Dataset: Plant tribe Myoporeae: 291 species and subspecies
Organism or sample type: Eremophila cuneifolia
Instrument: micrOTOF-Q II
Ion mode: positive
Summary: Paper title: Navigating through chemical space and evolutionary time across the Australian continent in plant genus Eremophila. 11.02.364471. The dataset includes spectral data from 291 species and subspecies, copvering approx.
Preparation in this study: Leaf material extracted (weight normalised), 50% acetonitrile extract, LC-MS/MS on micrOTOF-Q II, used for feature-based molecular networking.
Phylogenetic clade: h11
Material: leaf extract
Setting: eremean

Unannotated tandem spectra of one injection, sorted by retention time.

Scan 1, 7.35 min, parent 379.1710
STRONG [above 15% of base peak] at m/z 121.0637	149.0600	177.0535	195.0640.
WEAK [below 15%] at m/z 81.0685	93.0716	150.0618	159.0418	167.0710	178.0543.

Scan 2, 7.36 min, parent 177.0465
STRONG [above 15% of base peak] at m/z 77.0384	79.0535	91.0537	93.0683	103.0538	105.0696	121.0638	131.0493	149.0581	159.0432.

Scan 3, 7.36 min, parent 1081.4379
STRONG [above 15% of base peak] at m/z 177.0552	195.0660	343.1536	361.1639	362.1667	379.1745	380.1789.
WEAK [below 15%] at m/z 344.1573	381.1785	541.2303.

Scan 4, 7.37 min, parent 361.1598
STRONG [above 15% of base peak] at m/z 81.0717	93.0665	121.0634	121.1019	149.0596	149.0949	150.1010	159.0436	177.0550	193.0509.

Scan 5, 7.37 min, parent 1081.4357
STRONG [above 15% of base peak] at m/z 177.0545	195.0637	343.1539	361.1642	362.1668	379.1751	380.1773.
WEAK [below 15%] at m/z 344.1591	363.1649	541.2294.

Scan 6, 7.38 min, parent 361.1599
STRONG [above 15% of base peak] at m/z 81.0701	121.0641	121.1009	149.0608	149.0962	177.0546	193.0494.
WEAK [below 15%] at m/z 93.0695	131.0484	167.1046.

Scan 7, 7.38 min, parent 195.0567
STRONG [above 15% of base peak] at m/z 77.0390	81.0710	91.0546	93.0705	103.0544	121.0657	149.0591.
WEAK [below 15%] at m/z 79.0549	105.0678	122.0698.

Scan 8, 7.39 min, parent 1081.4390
STRONG [above 15% of base peak] at m/z 177.0548	195.0659	343.1531	361.1644	362.1682	379.1743	380.1788.
WEAK [below 15%] at m/z 344.1559	381.1812	541.2229.

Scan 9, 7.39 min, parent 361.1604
STRONG [above 15% of base peak] at m/z 81.0699	93.0692	121.0633	121.0995	149.0602	149.0940	159.0432	177.0537	193.0517.
WEAK [below 15%] at m/z 167.1037.

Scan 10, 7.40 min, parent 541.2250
STRONG [above 15% of base peak] at m/z 149.0585	149.0977	167.0675	177.0551	195.0644	343.1554	362.1624.
WEAK [below 15%] at m/z 167.1047	178.0599	361.1556.

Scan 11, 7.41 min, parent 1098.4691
STRONG [above 15% of base peak] at m/z 361.1609	379.1759	380.1758	541.2233	558.2482.
WEAK [below 15%] at m/z 195.0648	343.1530	362.1664	559.2557	559.3117.

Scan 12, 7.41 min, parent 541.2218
STRONG [above 15% of base peak] at m/z 149.0625	149.0948	167.0698	167.1046	177.0548	178.0545	195.0651	339.1180	343.1596.
WEAK [below 15%] at m/z 169.1241.

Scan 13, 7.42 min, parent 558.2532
STRONG [above 15% of base peak] at m/z 167.1050	177.0545	195.0641	343.1547	361.1645.
WEAK [below 15%] at m/z 149.0586	149.0949	178.0586	339.0978	344.1578.

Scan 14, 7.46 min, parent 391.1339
STRONG [above 15% of base peak] at m/z 177.0536	178.0569	195.0643.
WEAK [below 15%] at m/z 121.0701	145.0259	149.0618	161.0598	179.0645	196.0698	325.1148.

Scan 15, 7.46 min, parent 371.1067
STRONG [above 15% of base peak] at m/z 137.0596	145.0314	175.0383	177.0549	307.1065.
WEAK [below 15%] at m/z 159.0412	178.0598	179.0737	201.0582	251.1046.

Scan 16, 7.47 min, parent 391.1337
STRONG [above 15% of base peak] at m/z 149.0573	177.0538	178.0567.
WEAK [below 15%] at m/z 121.0643	145.0281	146.0353	179.0684	195.0695	196.0735	255.0942.

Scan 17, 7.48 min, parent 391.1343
STRONG [above 15% of base peak] at m/z 177.0537	178.0597	195.0637.
WEAK [below 15%] at m/z 121.0640	145.0267	149.0587	151.0773	161.0624	179.0712	197.0796.

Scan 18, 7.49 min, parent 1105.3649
STRONG [above 15% of base peak] at m/z 177.0530	179.0721	195.0642	197.0796	373.1275	389.1191	391.1383	392.1455	553.1888.
WEAK [below 15%] at m/z 371.1128.

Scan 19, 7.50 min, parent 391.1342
STRONG [above 15% of base peak] at m/z 177.0549	178.0557	195.0637.
WEAK [below 15%] at m/z 133.0638	145.0305	149.0621	151.0804	161.0570	179.0690	196.0661.

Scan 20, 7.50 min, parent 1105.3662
STRONG [above 15% of base peak] at m/z 177.0546	179.0682	195.0656	197.0821	373.1256	389.1221	391.1371	392.1439	553.1951.
WEAK [below 15%] at m/z 341.1181.

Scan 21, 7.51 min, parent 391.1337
STRONG [above 15% of base peak] at m/z 177.0561	178.0554	179.0678	195.0655.
WEAK [below 15%] at m/z 133.0674	145.0267	149.0597	151.0760	161.0577	197.0798.

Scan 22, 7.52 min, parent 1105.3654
STRONG [above 15% of base peak] at m/z 177.0538	179.0719	195.0633	197.0795	373.1284	391.1378	392.1400	553.1940.
WEAK [below 15%] at m/z 389.1250	554.1935.

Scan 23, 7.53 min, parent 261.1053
STRONG [above 15% of base peak] at m/z 95.0125	105.0707.
WEAK [below 15%] at m/z 91.0537	97.0274	119.0894	129.0680	133.0644	147.0823	169.0997	243.1011.

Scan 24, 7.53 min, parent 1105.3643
STRONG [above 15% of base peak] at m/z 177.0544	179.0678	195.0662	197.0795	373.1324	391.1368	392.1439	553.1947.
WEAK [below 15%] at m/z 341.1383	371.1125.

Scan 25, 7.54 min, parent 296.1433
STRONG [above 15% of base peak] at m/z 95.0127	97.0296	133.0624	167.0707	169.1010	197.0957	215.1068	225.0883	243.1033	261.1107.

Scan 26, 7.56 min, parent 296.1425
STRONG [above 15% of base peak] at m/z 95.0134	147.0777	167.0723	169.1021	197.0941	215.1038	225.0904	243.1006	244.1031	261.1093.

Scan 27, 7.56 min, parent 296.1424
STRONG [above 15% of base peak] at m/z 95.0123	97.0286	167.0711	169.0988	197.0940	215.1060	225.0919	243.1012	244.1055	261.1101.

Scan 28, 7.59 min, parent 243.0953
STRONG [above 15% of base peak] at m/z 95.0141	105.0693	119.0843.
WEAK [below 15%] at m/z 67.0163	96.0103	131.0527	147.0800	169.1232	179.0834	197.0959.

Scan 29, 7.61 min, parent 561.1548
STRONG [above 15% of base peak] at m/z 179.0719	207.0658	208.0713.
WEAK [below 15%] at m/z 163.0406	164.0501	175.0340	177.0475	344.1541	345.1688.

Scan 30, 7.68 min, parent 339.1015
STRONG [above 15% of base peak] at m/z 145.0280	177.0526.
WEAK [below 15%] at m/z 97.0286	117.0351	147.0449	161.1056	163.0849	178.0657	233.1043	322.1100.

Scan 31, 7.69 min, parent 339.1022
STRONG [above 15% of base peak] at m/z 145.0285	177.0546.
WEAK [below 15%] at m/z 69.0313	97.0253	117.0376	127.0287	146.0339	149.0610	178.0592	192.1962.

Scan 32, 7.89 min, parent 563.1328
STRONG [above 15% of base peak] at m/z 255.0632	256.0734.
WEAK [below 15%] at m/z 177.0575	209.1538	339.1000.

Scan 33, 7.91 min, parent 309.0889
STRONG [above 15% of base peak] at m/z 145.0290	163.0409.
WEAK [below 15%] at m/z 93.0685	109.0244	111.0416	135.0405	149.0978	151.0830	164.0410	205.1297.

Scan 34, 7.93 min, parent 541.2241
STRONG [above 15% of base peak] at m/z 121.0996	149.0617	167.1067	177.0556	195.0652.
WEAK [below 15%] at m/z 93.0668	167.0712	178.0632	325.1396	343.1552.

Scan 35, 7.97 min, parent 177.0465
STRONG [above 15% of base peak] at m/z 77.0383	79.0541	89.0371	91.0542	93.0684	103.0532	105.0690	121.0620	131.0499	159.0432.

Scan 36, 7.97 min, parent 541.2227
STRONG [above 15% of base peak] at m/z 121.1008	149.0613	167.1059	177.0547	195.0658	343.1520.
WEAK [below 15%] at m/z 93.0687	149.0915	167.0711	178.0576.

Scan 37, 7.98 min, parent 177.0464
STRONG [above 15% of base peak] at m/z 77.0389	79.0544	91.0545	93.0704	103.0542	105.0703	121.0671	131.0501	132.0561	159.0433.

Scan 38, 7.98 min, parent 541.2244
STRONG [above 15% of base peak] at m/z 149.0606	149.0935	167.1045	177.0544	195.0660	343.1539.
WEAK [below 15%] at m/z 93.0697	121.1005	167.0713	178.0583.

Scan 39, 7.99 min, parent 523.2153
STRONG [above 15% of base peak] at m/z 121.1001	149.0590	167.1056	177.0546	195.0642	343.1535.
WEAK [below 15%] at m/z 93.0690	149.0946	167.0703	178.0545.

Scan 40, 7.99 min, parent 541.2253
STRONG [above 15% of base peak] at m/z 121.1006	149.0592	167.1055	177.0544	195.0653	343.1521.
WEAK [below 15%] at m/z 149.0920	167.0703	178.0561	196.0682.

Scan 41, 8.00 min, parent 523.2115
STRONG [above 15% of base peak] at m/z 149.0604	167.1061	177.0538	195.0661.
WEAK [below 15%] at m/z 93.0714	121.0631	121.0994	149.0943	167.0666	343.1497.

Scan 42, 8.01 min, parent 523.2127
STRONG [above 15% of base peak] at m/z 121.1010	149.0600	149.0905	167.1044	177.0552	178.0581	195.0646.
WEAK [below 15%] at m/z 121.0694	167.0672	343.1518.

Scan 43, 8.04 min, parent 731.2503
STRONG [above 15% of base peak] at m/z 409.0964	427.1007	428.1393	445.1404	659.1943	695.2499	713.2481	714.2267	731.2520.
WEAK [below 15%] at m/z 677.2179.

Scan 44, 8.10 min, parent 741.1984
STRONG [above 15% of base peak] at m/z 177.0533	409.0936	427.1030	428.1082	445.1113	687.1619	723.1912	724.1904	741.2039.
WEAK [below 15%] at m/z 705.1672.

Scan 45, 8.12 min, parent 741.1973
STRONG [above 15% of base peak] at m/z 177.0547	409.0918	427.1004	428.1018	445.1062	705.1671	723.1836	741.1950.
WEAK [below 15%] at m/z 178.0571	724.1990.

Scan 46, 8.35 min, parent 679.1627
STRONG [above 15% of base peak] at m/z 163.0383.
WEAK [below 15%] at m/z 137.0530	145.0251	164.0418	177.0548	177.1135	178.0533	323.1156	339.1081	499.1498.

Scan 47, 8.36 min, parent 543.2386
STRONG [above 15% of base peak] at m/z 149.0589	169.1209	177.0538	195.0657	345.1693	363.1815.
WEAK [below 15%] at m/z 123.1129	187.1329	327.1567	346.1712.

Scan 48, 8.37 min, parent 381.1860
STRONG [above 15% of base peak] at m/z 121.0664	123.1182	149.0593	169.1236	177.0534.
WEAK [below 15%] at m/z 93.0689	159.0486	167.0731	178.0547	345.1653.

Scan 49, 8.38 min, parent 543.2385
STRONG [above 15% of base peak] at m/z 149.0601	169.1222	177.0540	195.0664	327.1578	345.1685	363.1791.
WEAK [below 15%] at m/z 123.1151	178.0575	346.1757.

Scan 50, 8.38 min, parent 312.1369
STRONG [above 15% of base peak] at m/z 85.0648	95.0480	97.0301	131.0866	133.0983	149.0951	159.0811	177.0894	195.1001	213.0900.

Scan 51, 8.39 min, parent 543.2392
STRONG [above 15% of base peak] at m/z 149.0606	169.1224	177.0542	195.0643	345.1677	346.1724.
WEAK [below 15%] at m/z 123.1167	178.0588	327.1571	363.1776.

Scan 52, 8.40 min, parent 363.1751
STRONG [above 15% of base peak] at m/z 95.0864	123.1179	149.0587	177.0538.
WEAK [below 15%] at m/z 71.0501	81.0709	121.0644	124.1233	159.0429	178.0632.

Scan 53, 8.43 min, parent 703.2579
STRONG [above 15% of base peak] at m/z 163.0375	177.0563	325.0879.
WEAK [below 15%] at m/z 164.0422	167.1020	178.0553	181.0547	195.0622	311.1387	326.0898.

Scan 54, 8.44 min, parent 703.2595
STRONG [above 15% of base peak] at m/z 163.0387	177.0550	325.0913.
WEAK [below 15%] at m/z 149.1029	164.0424	167.1131	181.0518	195.0674	307.0757	329.1643.

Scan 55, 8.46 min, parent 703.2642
STRONG [above 15% of base peak] at m/z 163.0401	177.0557	311.1501	325.0861.
WEAK [below 15%] at m/z 164.0407	167.1073	181.0501	293.1372	307.0840	329.1542.

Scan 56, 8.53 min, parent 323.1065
STRONG [above 15% of base peak] at m/z 145.0282	173.1280	177.0525.
WEAK [below 15%] at m/z 93.0701	109.0992	121.1192	133.1038	135.0779	161.1058	229.1854.

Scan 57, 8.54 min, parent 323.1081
STRONG [above 15% of base peak] at m/z 145.0304	177.0553.
WEAK [below 15%] at m/z 117.0710	129.0812	159.0775	159.1159	161.0930	173.1436	178.0579	179.0641.

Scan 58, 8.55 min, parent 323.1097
STRONG [above 15% of base peak] at m/z 145.0285	177.0550.
WEAK [below 15%] at m/z 71.0467	81.0680	107.0875	119.0903	145.1072	163.0367	178.0541	183.1322.

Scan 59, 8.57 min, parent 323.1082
STRONG [above 15% of base peak] at m/z 137.0590	145.0286	177.0528.
WEAK [below 15%] at m/z 71.0496	159.0803	159.1215	160.1264	173.1292	178.0604	251.1114.

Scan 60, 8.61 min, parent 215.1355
STRONG [above 15% of base peak] at m/z 117.0685	129.0685	131.0858	141.0705	143.0858	145.1011	155.0859	171.1161.
WEAK [below 15%] at m/z 169.1022	197.1317.
